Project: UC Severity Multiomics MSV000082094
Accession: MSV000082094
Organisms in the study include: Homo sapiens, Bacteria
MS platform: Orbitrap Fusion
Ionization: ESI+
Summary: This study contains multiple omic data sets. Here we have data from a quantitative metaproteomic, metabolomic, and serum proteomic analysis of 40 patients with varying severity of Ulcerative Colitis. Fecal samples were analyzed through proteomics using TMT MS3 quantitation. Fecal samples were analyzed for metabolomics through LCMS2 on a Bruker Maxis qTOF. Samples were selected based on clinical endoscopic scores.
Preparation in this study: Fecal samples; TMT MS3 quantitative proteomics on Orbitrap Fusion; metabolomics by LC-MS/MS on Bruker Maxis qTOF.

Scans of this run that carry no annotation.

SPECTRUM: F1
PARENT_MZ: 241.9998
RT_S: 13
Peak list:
(220.9806 66)
(218.9824 161)
(192.9868 63)
(191.9898 88)
(190.9855 240)
(182.9621 44)
(181.0037 179)
(164.9903 257)
(163.9945 222)
(162.9919 1000)
(155.0045 80)
(154.9672 50)
(154.0115 94)
(153.0077 233)
(145.9848 63)
(144.9822 144)
(134.9975 79)
(126.9729 118)
(109.9633 88)
(108.9627 167)

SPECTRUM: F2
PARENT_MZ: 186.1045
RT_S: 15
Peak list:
(186.1045 982)
(184.0912 89)
(180.0558 66)
(171.0805 72)
(170.0815 185)
(170.0672 132)
(169.0777 1000)
(168.0703 571)
(159.0935 100)
(158.0826 38)
(155.0637 43)
(152.0515 119)
(146.0814 62)
(145.0772 278)
(144.0714 128)
(143.0630 149)
(142.0661 201)
(141.0626 68)
(140.0498 74)
(134.0615 66)
(132.0791 53)
(130.0701 53)
(128.0530 61)
(120.0678 55)
(119.0609 204)
(117.0613 102)
(116.0550 64)
(115.0570 317)
(109.0713 52)
(108.0705 531)
(107.0635 250)
(95.0612 41)
(93.0595 428)
(92.0512 195)
(81.0602 65)
(80.0531 133)

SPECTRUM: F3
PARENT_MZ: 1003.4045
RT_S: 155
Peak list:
(507.1431 67)
(441.2704 63)
(441.1806 76)
(438.1560 59)
(423.2168 144)
(383.1561 122)
(380.1615 56)
(358.1029 63)
(333.1892 70)
(325.1054 53)
(291.0913 52)
(280.1443 100)
(279.1449 320)
(250.0482 56)
(244.1252 65)
(239.1125 54)
(222.1060 94)
(221.1018 1000)
(205.0814 66)
(204.0881 104)
(203.0893 740)
(185.0792 282)
(173.0782 141)
(144.0708 128)
(143.0696 905)
(113.0620 68)
(97.0279 84)
(85.0267 132)

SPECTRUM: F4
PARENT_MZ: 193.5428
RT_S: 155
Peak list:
(183.0707 119)
(182.0561 129)
(178.0510 268)
(174.0537 38)
(167.0733 65)
(164.0894 47)
(156.0653 48)
(156.0474 39)
(155.0586 55)
(154.0634 120)
(152.0680 50)
(136.0391 1000)
(135.0439 145)
(129.0642 53)
(109.0265 46)
(108.0448 444)
(107.0504 83)
(105.0608 41)
(95.0533 45)

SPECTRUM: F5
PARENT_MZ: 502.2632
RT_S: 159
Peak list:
(429.2142 56)
(380.2195 94)
(358.1625 72)
(341.1743 125)
(340.1884 98)
(317.1555 55)
(287.0964 98)
(283.1704 75)
(272.0479 53)
(261.1330 59)
(252.0554 120)
(251.1239 77)
(251.0583 146)
(250.0618 1000)
(244.1244 324)
(241.0795 91)
(232.0733 55)
(229.1470 56)
(225.1719 62)
(223.0839 53)
(203.0938 138)
(199.1002 59)
(187.1042 65)
(186.1222 91)
(186.0708 60)
(184.0857 107)
(161.0020 56)
(156.0608 57)
(156.0149 69)
(155.0858 59)
(138.0611 66)
(136.0747 66)
(130.0486 97)
(129.1010 94)
(127.0857 63)
(85.0296 72)

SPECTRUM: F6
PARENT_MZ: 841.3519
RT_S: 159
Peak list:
(366.1327 34)
(363.1231 36)
(267.1644 34)
(221.1016 178)
(213.1110 44)
(204.0865 52)
(203.0888 384)
(186.0811 36)
(185.0803 182)
(166.0901 45)
(163.0635 34)
(145.0494 54)
(144.0727 52)
(143.0694 1000)
(139.0714 38)
(127.0367 109)
(117.0534 55)
(113.0588 70)
(97.0278 124)
(85.0323 30)

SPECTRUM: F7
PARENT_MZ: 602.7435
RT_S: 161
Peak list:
(545.3097 120)
(527.2675 111)
(507.2449 109)
(506.2416 200)
(417.2011 213)
(399.1888 180)
(389.1991 103)
(381.1775 125)
(371.1900 106)
(334.1100 273)
(318.1317 305)
(317.0976 187)
(316.1909 218)
(316.1022 1000)
(300.1177 141)
(290.1675 102)
(274.0852 264)
(270.1426 90)
(256.0773 101)
(250.0609 101)
(238.0689 149)
(231.1186 96)
(230.1201 95)
(215.1375 197)
(204.0863 356)
(203.0881 104)
(197.0424 97)
(186.0696 233)
(182.0453 150)
(179.0340 296)
(178.0517 153)
(145.0562 92)
(143.0673 167)
(138.0533 138)
(128.0309 107)
(126.0544 102)

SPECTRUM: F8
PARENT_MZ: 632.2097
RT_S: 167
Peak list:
(557.2255 51)
(513.2386 49)
(440.6741 48)
(414.1071 55)
(413.1173 128)
(412.1137 1000)
(376.0993 75)
(337.1483 52)
(336.0670 89)
(318.0659 314)
(297.1166 88)
(293.0703 66)
(292.0733 400)
(282.0409 75)
(279.0976 59)
(270.0956 100)
(254.0995 98)
(251.0679 131)
(250.0616 722)
(244.1315 64)
(230.1128 52)
(203.0914 51)
(203.0472 48)
(198.0217 54)
(185.0867 71)
(183.0625 50)
(144.0744 49)
(143.0688 95)
(135.0564 80)
(134.0581 121)
(131.0706 134)
(123.0422 53)
(113.0597 66)
(95.0620 56)
(85.0292 100)
(80.0533 57)

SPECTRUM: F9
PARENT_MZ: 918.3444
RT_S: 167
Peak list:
(918.3552 56)
(698.2427 68)
(536.1943 51)
(317.1033 130)
(316.1004 1000)
(299.0964 32)
(298.0887 239)
(280.0786 187)
(229.0651 32)
(221.1043 83)
(220.0621 46)
(204.0865 70)
(203.0897 123)
(196.0658 50)
(185.0820 60)
(173.0795 34)
(156.0730 47)
(154.0511 66)
(143.0711 202)

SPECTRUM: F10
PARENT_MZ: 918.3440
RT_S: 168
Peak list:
(698.2468 57)
(576.2101 32)
(536.1918 100)
(317.1052 121)
(316.1015 1000)
(299.0925 134)
(298.0908 178)
(281.0785 63)
(280.0822 135)
(221.1053 124)
(220.0599 39)
(204.0825 47)
(203.0889 208)
(196.0642 82)
(185.0795 51)
(155.0662 37)
(154.0484 175)
(143.0687 215)
(85.0287 54)

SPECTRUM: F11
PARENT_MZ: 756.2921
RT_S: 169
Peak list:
(659.3951 59)
(526.2115 50)
(336.1550 50)
(318.1102 82)
(317.1059 176)
(316.1019 1000)
(315.1682 70)
(300.0980 63)
(299.0932 101)
(298.0905 667)
(280.0793 218)
(250.0654 51)
(232.0823 65)
(223.1027 68)
(221.0518 50)
(220.0574 59)
(208.0569 75)
(203.0909 97)
(202.0425 67)
(197.0410 68)
(196.0581 336)
(190.0504 54)
(187.1091 51)
(187.0731 53)
(185.0812 77)
(178.0497 87)
(166.0479 77)
(163.0462 86)
(154.0503 223)
(148.0401 73)
(143.0677 396)
(127.0378 83)
(109.0273 49)
(103.0392 52)
(97.0312 125)
(85.0282 81)

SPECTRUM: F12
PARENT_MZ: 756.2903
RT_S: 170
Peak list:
(756.2944 36)
(317.0995 100)
(316.1003 1000)
(299.0963 101)
(298.0899 665)
(280.0808 141)
(262.0719 32)
(220.0581 150)
(208.0564 86)
(203.0893 164)
(196.0593 247)
(186.0800 42)
(185.0808 86)
(178.0495 58)
(166.0486 53)
(154.0487 181)
(143.0698 207)
(97.0275 164)

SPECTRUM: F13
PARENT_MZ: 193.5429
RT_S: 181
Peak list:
(183.0645 471)
(182.0607 154)
(181.0754 83)
(180.0534 56)
(178.0475 178)
(177.0466 38)
(174.0905 86)
(167.0692 70)
(166.0398 60)
(164.0731 45)
(155.0605 97)
(154.0643 504)
(151.0878 35)
(150.0888 446)
(149.0816 143)
(146.0578 41)
(140.0593 67)
(138.0648 51)
(138.0468 51)
(136.0386 1000)
(135.0641 85)
(134.0931 45)
(134.0565 224)
(133.0678 39)
(132.0441 48)
(128.0627 157)
(127.0539 45)
(110.0605 84)
(108.0832 104)
(108.0444 763)
(107.0731 54)
(106.0640 99)
(102.0467 89)
(94.0523 269)
(92.0506 72)
(80.0487 52)

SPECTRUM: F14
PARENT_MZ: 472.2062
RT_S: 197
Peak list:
(466.1422 69)
(447.1889 62)
(322.0563 66)
(318.1083 81)
(317.1131 1000)
(305.1676 80)
(305.1034 70)
(300.1064 110)
(299.0998 604)
(294.1758 60)
(279.1329 139)
(269.1904 62)
(265.0854 60)
(259.0453 61)
(242.1582 77)
(241.0901 78)
(238.0926 82)
(221.1025 90)
(221.0814 59)
(216.1153 71)
(212.9803 74)
(212.0625 61)
(200.0781 67)
(183.0809 70)
(182.0773 80)
(182.0470 77)
(178.0367 164)
(169.9993 72)
(169.0016 59)
(166.0630 68)
(159.0904 117)
(153.0975 69)
(144.0846 89)
(136.0728 177)
(129.1054 102)
(84.0824 134)

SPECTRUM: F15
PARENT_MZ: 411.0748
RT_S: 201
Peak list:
(395.0699 107)
(394.0671 173)
(393.0576 1000)
(349.0748 90)
(330.1063 119)
(329.0975 290)
(329.0494 73)
(303.1196 74)
(301.0983 113)
(285.1082 248)
(284.1079 73)
(273.1126 88)
(268.0398 199)
(260.0879 59)
(259.0926 60)
(258.0889 78)
(237.0594 77)
(236.0533 261)
(229.1606 65)
(213.0616 78)
(212.0266 57)
(211.0338 67)
(197.0868 109)
(192.0461 58)
(187.1060 66)
(184.0820 63)
(179.0619 109)
(179.0416 92)
(173.0910 66)
(169.0737 117)
(157.0027 69)
(136.0789 64)
(129.0658 70)
(123.0959 58)
(110.0981 56)
(110.0699 58)

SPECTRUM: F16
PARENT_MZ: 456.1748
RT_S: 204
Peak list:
(421.0703 57)
(420.1555 57)
(321.1024 163)
(319.0857 187)
(318.1109 182)
(317.1106 989)
(304.0819 405)
(303.0961 138)
(302.0837 132)
(301.0754 132)
(300.1022 180)
(299.0997 1000)
(293.0781 78)
(292.0724 101)
(287.0788 82)
(286.0717 181)
(285.1189 69)
(283.0683 146)
(281.0921 85)
(274.1005 67)
(258.0683 78)
(244.0637 222)
(243.0745 61)
(198.0187 180)
(184.0777 60)
(179.0381 69)
(178.0303 297)
(168.0668 135)
(142.0600 75)
(138.0903 532)
(136.0737 478)
(136.0380 120)
(123.0698 61)
(122.0598 159)
(108.0452 77)
(100.1105 59)

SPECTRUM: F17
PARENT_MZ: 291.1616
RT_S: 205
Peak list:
(289.0489 109)
(279.0602 118)
(278.0537 1000)
(277.0842 411)
(272.0563 101)
(267.1017 478)
(265.0828 151)
(263.0727 473)
(262.0662 190)
(249.0903 102)
(239.0779 112)
(237.0952 135)
(236.0775 115)
(235.0748 564)
(226.0950 198)
(207.0777 222)
(201.0554 224)
(183.1095 125)
(176.1072 125)
(174.0652 177)
(173.0636 126)
(158.1055 164)
(157.1082 631)
(147.0495 117)
(137.0592 114)
(136.0763 102)
(134.0562 104)
(131.1291 849)
(131.0912 132)
(129.1040 101)
(125.0620 107)
(122.0629 126)
(119.0507 171)
(115.0907 151)
(114.1047 540)
(98.0623 500)

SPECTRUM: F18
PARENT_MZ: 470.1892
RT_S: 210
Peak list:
(335.1256 73)
(333.1022 43)
(319.0898 86)
(318.1143 81)
(317.1104 1000)
(315.1019 60)
(312.1036 36)
(300.0995 185)
(299.1012 534)
(292.0619 31)
(281.0762 40)
(243.1300 45)
(239.1384 47)
(229.1488 46)
(226.0979 56)
(222.0654 32)
(187.0752 31)
(183.1099 53)
(182.0811 98)
(178.0316 55)
(174.1374 39)
(166.0902 35)
(158.1117 44)
(150.0406 35)
(141.1424 31)
(137.0778 49)
(136.0750 141)
(123.0599 37)
(122.0621 49)
(101.0714 52)
(89.0611 31)

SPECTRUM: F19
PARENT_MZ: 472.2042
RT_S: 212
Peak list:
(452.1993 42)
(343.0815 41)
(336.1241 67)
(335.1195 90)
(319.1173 72)
(319.0822 50)
(318.1133 165)
(317.1119 1000)
(301.1050 67)
(300.1103 89)
(300.0670 63)
(299.1025 755)
(281.0894 171)
(274.0994 50)
(242.1492 44)
(237.0956 53)
(229.1503 103)
(201.1249 134)
(197.1282 73)
(187.1432 73)
(187.0828 40)
(183.1171 80)
(182.0790 92)
(178.0331 63)
(170.0653 40)
(169.0598 63)
(138.0920 91)
(132.0997 59)
(124.0728 46)
(122.0628 47)
(111.0418 39)
(110.0733 40)
(106.0633 49)
(101.0705 39)
(84.0424 80)
(81.0345 40)

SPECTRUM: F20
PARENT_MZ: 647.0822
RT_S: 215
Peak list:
(599.1133 130)
(598.1051 74)
(597.1019 168)
(581.1035 78)
(553.1129 73)
(539.1097 88)
(537.1215 93)
(493.1168 79)
(429.0984 91)
(413.1049 68)
(404.0898 371)
(403.0959 340)
(402.0906 1000)
(400.0718 82)
(385.0767 79)
(384.0769 190)
(383.0702 89)
(357.0976 74)
(356.0892 127)
(340.0912 94)
(339.0960 66)
(300.0719 87)
(243.0928 69)
(234.0989 65)
(230.0587 83)
(202.0728 72)
(201.0735 85)
(200.0280 181)
(199.0372 77)
(198.0300 953)
(182.0965 97)
(170.0356 94)
(169.0037 101)
(154.0211 98)
(152.0257 153)
(133.0858 76)

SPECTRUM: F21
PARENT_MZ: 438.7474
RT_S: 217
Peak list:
(422.1497 55)
(421.2172 46)
(410.0320 73)
(395.0369 58)
(394.0428 143)
(383.1164 44)
(361.1209 58)
(360.1461 56)
(359.1395 101)
(345.1257 54)
(330.0763 44)
(292.2003 136)
(281.1190 48)
(281.0905 47)
(278.1124 46)
(275.1766 78)
(265.1154 43)
(264.0468 54)
(263.1367 76)
(229.1649 61)
(215.1369 56)
(211.1485 76)
(206.1024 66)
(204.1022 128)
(194.0960 46)
(188.0695 95)
(186.1258 52)
(183.1461 50)
(179.0372 80)
(178.0851 54)
(178.0302 1000)
(173.1250 64)
(147.0426 140)
(143.1185 43)
(136.0738 99)
(99.0546 48)

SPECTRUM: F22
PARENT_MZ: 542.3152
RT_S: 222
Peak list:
(521.1475 57)
(349.1861 139)
(342.2275 72)
(327.0457 52)
(323.0586 55)
(322.0554 117)
(305.1566 74)
(296.1613 61)
(229.1516 1000)
(228.0754 55)
(227.1043 47)
(217.1075 68)
(203.1106 80)
(201.0843 240)
(195.1241 59)
(187.1076 92)
(185.1620 89)
(183.0777 96)
(181.1344 47)
(178.0296 226)
(177.1044 46)
(176.0949 48)
(173.0928 343)
(171.0633 46)
(165.0588 48)
(159.0908 59)
(157.0876 45)
(143.1191 51)
(133.0813 68)
(127.0875 64)
(111.0423 69)
(111.0062 63)
(99.0425 71)
(95.0491 106)
(89.0591 65)
(86.0938 72)

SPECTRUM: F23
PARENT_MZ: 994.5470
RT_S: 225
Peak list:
(994.5396 507)
(770.3687 70)
(769.3765 373)
(768.3766 1000)
(671.3275 83)
(583.2025 34)
(580.9724 34)
(515.0263 45)
(482.0927 35)
(447.0706 47)
(421.2796 43)
(401.1245 35)
(377.2126 38)
(326.1843 39)
(317.1077 38)
(227.1659 35)
(219.1009 51)
(201.1191 37)
(197.1187 43)
(173.0818 36)

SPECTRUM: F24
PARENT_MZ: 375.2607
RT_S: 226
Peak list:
(250.1066 90)
(217.1348 58)
(209.0734 90)
(186.1469 67)
(182.0217 39)
(179.0386 58)
(178.0310 1000)
(174.1505 31)
(172.1137 43)
(159.1223 117)
(158.1163 667)
(150.0346 94)
(136.0241 52)
(127.0737 57)
(121.0620 40)
(120.0783 44)
(116.1071 267)
(116.0714 90)
(99.0787 33)
(98.0975 62)
(83.0491 226)

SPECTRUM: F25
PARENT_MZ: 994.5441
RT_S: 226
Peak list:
(994.5396 370)
(992.4495 43)
(770.3784 48)
(769.3803 369)
(768.3722 1000)
(726.1328 42)
(671.3140 67)
(638.7791 35)
(638.2643 44)
(595.2220 35)
(482.0930 53)
(440.1714 49)
(439.1690 40)
(427.0547 43)
(421.2732 48)
(375.1456 36)
(345.1178 68)
(321.1182 37)
(308.1845 32)
(227.1710 38)
(215.1381 42)
(204.0836 56)
(183.1440 33)
(98.0610 37)

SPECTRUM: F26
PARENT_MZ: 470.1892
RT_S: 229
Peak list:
(420.1489 33)
(336.1209 51)
(335.1207 123)
(319.0950 52)
(318.1128 166)
(317.1103 1000)
(315.1011 42)
(300.1043 145)
(299.0985 828)
(281.0909 34)
(196.0958 37)
(182.0783 77)
(178.0301 111)
(147.0419 60)
(136.0740 111)
(124.0738 31)
(122.0616 42)

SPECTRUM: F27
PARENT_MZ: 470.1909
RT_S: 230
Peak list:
(454.1346 53)
(451.2043 47)
(438.1565 50)
(432.1116 67)
(420.1521 109)
(393.1673 45)
(375.1375 68)
(335.1220 121)
(319.0878 45)
(318.1125 293)
(317.1099 1000)
(303.1538 48)
(302.0873 58)
(300.1073 222)
(299.1000 928)
(253.1794 52)
(241.0988 63)
(229.1493 131)
(227.1206 78)
(211.1223 45)
(182.0830 95)
(181.0329 57)
(180.0233 52)
(179.0322 84)
(178.0295 595)
(166.0862 70)
(162.0552 46)
(146.0337 45)
(136.0766 289)
(132.0825 50)
(130.0663 46)
(120.0775 60)
(119.0501 45)
(115.0883 71)
(99.0770 46)
(97.0296 54)

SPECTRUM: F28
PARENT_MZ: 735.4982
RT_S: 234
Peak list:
(735.5043 542)
(717.2983 47)
(677.2620 39)
(634.4156 88)
(593.4071 64)
(592.4144 158)
(585.1703 44)
(578.4075 258)
(577.4035 1000)
(574.3836 73)
(560.3972 62)
(559.3937 150)
(477.3169 66)
(476.3229 110)
(436.2222 41)
(435.3196 61)
(434.3081 356)
(416.0975 41)
(398.2872 68)
(318.1855 40)
(297.1095 43)
(283.1799 43)
(257.0770 43)
(229.1499 40)
(195.0600 46)
(163.0627 40)
(159.1098 44)
(158.1128 125)
(155.0750 41)
(145.1038 63)
(144.1019 268)
(142.1219 40)
(116.1114 40)
(116.0720 54)
(101.0575 46)
(83.0513 50)

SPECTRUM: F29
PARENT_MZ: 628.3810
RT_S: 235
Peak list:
(609.3045 153)
(503.3090 82)
(481.2628 167)
(463.2543 85)
(437.2319 218)
(419.2290 145)
(415.2534 245)
(399.2197 147)
(371.2255 264)
(349.1945 103)
(332.1805 115)
(331.1732 258)
(327.1987 287)
(305.1592 234)
(287.1433 339)
(283.1749 448)
(261.1384 191)
(245.1323 115)
(243.1189 273)
(239.1481 391)
(229.1528 194)
(221.1353 161)
(201.1108 97)
(199.0926 266)
(196.1277 86)
(195.1216 433)
(177.1135 769)
(173.0818 117)
(155.0673 100)
(134.0858 142)
(133.0868 1000)
(131.0702 121)
(127.0792 99)
(125.0542 81)
(95.0492 153)
(89.0618 205)

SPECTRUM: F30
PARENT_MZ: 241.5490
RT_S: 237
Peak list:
(233.0407 52)
(231.0395 83)
(217.0699 47)
(215.0605 162)
(205.9875 47)
(200.0645 55)
(199.0581 76)
(185.0825 59)
(184.0724 113)
(183.0659 413)
(182.0944 45)
(182.0602 132)
(171.0647 54)
(170.0867 155)
(169.0756 204)
(168.0754 541)
(167.0720 1000)
(167.0193 57)
(166.0629 613)
(155.0642 85)
(154.0923 45)
(154.0701 78)
(141.0704 61)
(139.0496 50)
(133.1022 47)
(127.0553 67)
(124.0481 53)
(123.0838 44)
(115.0565 68)
(108.0508 61)
(107.0856 72)
(96.0596 45)
(95.0586 87)
(94.0535 369)
(93.0432 56)
(92.0484 70)

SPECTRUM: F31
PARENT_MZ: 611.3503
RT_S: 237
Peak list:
(608.8501 108)
(608.3180 145)
(551.3142 86)
(482.2513 83)
(481.2560 133)
(437.2430 183)
(375.2188 152)
(371.2414 96)
(349.1909 181)
(331.1707 104)
(327.1964 242)
(314.1692 95)
(306.1613 84)
(305.1550 329)
(287.1500 117)
(283.1690 287)
(261.1312 102)
(243.1194 290)
(241.1020 94)
(239.1469 189)
(221.1368 224)
(219.1141 91)
(217.1031 212)
(199.0963 201)
(195.1188 328)
(181.0767 91)
(178.1151 127)
(177.1130 522)
(173.0765 83)
(155.0711 172)
(151.0963 131)
(133.0839 1000)
(131.0707 132)
(112.0460 113)
(95.0454 144)
(89.0603 611)

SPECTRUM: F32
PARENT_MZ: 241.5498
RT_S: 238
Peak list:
(231.0300 67)
(217.0719 75)
(215.0587 108)
(183.0657 422)
(182.0627 31)
(170.0739 52)
(169.0752 81)
(168.0774 322)
(167.0707 1000)
(166.0643 345)
(157.0062 43)
(155.0689 43)
(154.0629 108)
(141.0652 56)
(140.0603 165)
(139.0534 59)
(95.0608 143)
(94.0529 474)

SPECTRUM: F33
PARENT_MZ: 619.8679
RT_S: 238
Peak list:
(503.2883 74)
(483.1140 93)
(466.1544 89)
(464.2629 82)
(460.2778 78)
(437.2398 102)
(415.2528 99)
(371.2248 88)
(341.1811 77)
(333.0504 76)
(331.1736 262)
(327.2066 125)
(305.1541 82)
(287.1385 248)
(283.1697 87)
(269.1366 118)
(265.1661 120)
(263.1344 99)
(244.1288 168)
(239.1440 240)
(219.1227 92)
(217.1069 112)
(199.0902 76)
(195.1206 275)
(178.1193 100)
(177.1107 587)
(175.0967 132)
(169.0811 87)
(159.0904 88)
(157.0629 76)
(155.0715 146)
(137.0630 81)
(133.0835 1000)
(131.0682 85)
(90.0625 107)
(89.0590 184)

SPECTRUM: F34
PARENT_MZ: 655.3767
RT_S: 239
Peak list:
(652.8331 92)
(644.8549 107)
(525.2798 179)
(521.2305 91)
(507.2702 160)
(482.2686 136)
(475.2834 134)
(437.2292 298)
(393.2005 160)
(375.1957 132)
(349.1814 243)
(331.1741 257)
(327.2089 171)
(305.1534 162)
(288.1532 136)
(287.1487 181)
(283.1720 92)
(261.1299 173)
(243.1212 124)
(239.1488 189)
(230.1593 109)
(229.1531 776)
(221.1344 292)
(219.1249 95)
(217.0976 140)
(195.1229 198)
(178.1157 124)
(177.1110 1000)
(175.0922 160)
(173.0741 113)
(155.0698 221)
(137.0577 197)
(135.0868 92)
(134.0912 172)
(133.0847 1000)
(89.0581 297)

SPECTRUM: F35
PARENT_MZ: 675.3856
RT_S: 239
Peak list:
(525.2856 60)
(481.2561 79)
(463.2442 80)
(459.2840 56)
(437.2373 100)
(419.2363 54)
(416.2566 53)
(415.2515 54)
(394.2245 56)
(393.2057 79)
(376.2095 59)
(371.2267 220)
(349.1886 125)
(337.2643 60)
(332.1795 62)
(331.1705 68)
(327.1987 167)
(305.1530 77)
(287.1468 155)
(283.1748 148)
(272.1608 59)
(261.1343 122)
(243.1200 86)
(239.1471 182)
(221.1354 191)
(199.0919 104)
(178.1113 86)
(177.1118 609)
(175.0913 84)
(155.0699 79)
(151.0974 57)
(137.0603 97)
(134.0886 84)
(133.0854 1000)
(111.0448 82)
(89.0616 148)

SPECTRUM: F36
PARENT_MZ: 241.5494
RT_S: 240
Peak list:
(231.0331 107)
(217.0725 36)
(215.0561 151)
(199.0631 41)
(195.0800 44)
(185.0832 86)
(184.0715 53)
(183.0663 334)
(182.0621 30)
(169.0788 81)
(168.0767 256)
(167.0720 1000)
(166.0638 373)
(157.0060 43)
(155.0700 38)
(154.0632 67)
(141.0681 41)
(140.0590 105)
(139.0537 93)
(95.0607 149)
(94.0532 526)

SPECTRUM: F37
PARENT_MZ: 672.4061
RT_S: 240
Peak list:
(551.3011 67)
(482.0901 53)
(481.2617 120)
(437.2354 62)
(419.2245 86)
(415.2491 43)
(393.2060 102)
(375.1985 101)
(371.2263 98)
(349.1784 69)
(332.1623 54)
(331.1706 114)
(327.1994 126)
(313.1602 69)
(305.1544 119)
(289.1535 57)
(287.1453 97)
(283.1742 116)
(261.1310 83)
(243.1187 170)
(239.1463 143)
(225.1266 49)
(221.1354 163)
(217.1012 64)
(199.0951 59)
(195.1186 85)
(189.1167 49)
(178.1133 95)
(177.1106 680)
(155.0701 96)
(151.0989 59)
(134.0910 43)
(133.0848 1000)
(131.0701 92)
(89.0575 244)
(87.0434 78)

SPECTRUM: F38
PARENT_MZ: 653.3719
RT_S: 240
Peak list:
(525.2868 75)
(507.2682 60)
(482.2581 52)
(481.2591 129)
(459.2671 68)
(437.2286 136)
(419.2231 123)
(415.2484 100)
(393.2018 92)
(375.1941 129)
(371.2223 132)
(349.1773 129)
(331.1718 154)
(327.1969 134)
(305.1579 165)
(287.1431 240)
(283.1708 255)
(263.1429 59)
(261.1279 209)
(243.1226 204)
(239.1464 232)
(229.1513 267)
(221.1350 160)
(219.1183 133)
(201.1108 83)
(199.0914 153)
(195.1199 157)
(178.1124 53)
(177.1096 474)
(175.0970 119)
(155.0720 140)
(151.0949 86)
(137.0567 53)
(133.0849 1000)
(111.0439 54)
(89.0611 117)

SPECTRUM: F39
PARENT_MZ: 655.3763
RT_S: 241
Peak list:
(655.3774 71)
(482.0911 66)
(481.2629 115)
(475.2862 174)
(437.2268 78)
(393.2010 71)
(376.2217 63)
(371.2219 103)
(349.1805 70)
(338.1837 80)
(331.1752 247)
(327.2090 82)
(287.1439 79)
(283.1711 149)
(265.1581 75)
(263.1465 92)
(261.1209 80)
(243.1160 122)
(239.1468 208)
(230.1578 90)
(229.1525 613)
(221.1351 163)
(219.1228 102)
(217.1051 67)
(215.1355 74)
(199.0915 63)
(195.1270 73)
(178.1146 83)
(177.1103 567)
(175.0979 118)
(155.0697 109)
(151.0950 85)
(133.0866 1000)
(131.0710 151)
(95.0508 76)
(89.0608 182)

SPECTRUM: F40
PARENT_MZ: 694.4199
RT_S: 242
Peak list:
(685.9088 102)
(525.2898 72)
(503.3033 85)
(482.0972 71)
(481.2574 99)
(459.2797 121)
(437.2439 68)
(419.2221 150)
(415.2546 72)
(393.2114 86)
(375.1964 88)
(371.2206 103)
(357.1916 63)
(349.1812 120)
(331.1753 106)
(327.2006 275)
(305.1542 126)
(287.1505 156)
(283.1710 243)
(272.1530 66)
(261.1310 93)
(256.1700 72)
(243.1191 117)
(240.1521 67)
(239.1468 251)
(221.1361 197)
(217.1029 81)
(201.1096 118)
(199.0935 83)
(195.1230 86)
(177.1097 606)
(175.0995 86)
(134.0884 79)
(133.0849 1000)
(113.0574 85)
(89.0603 116)
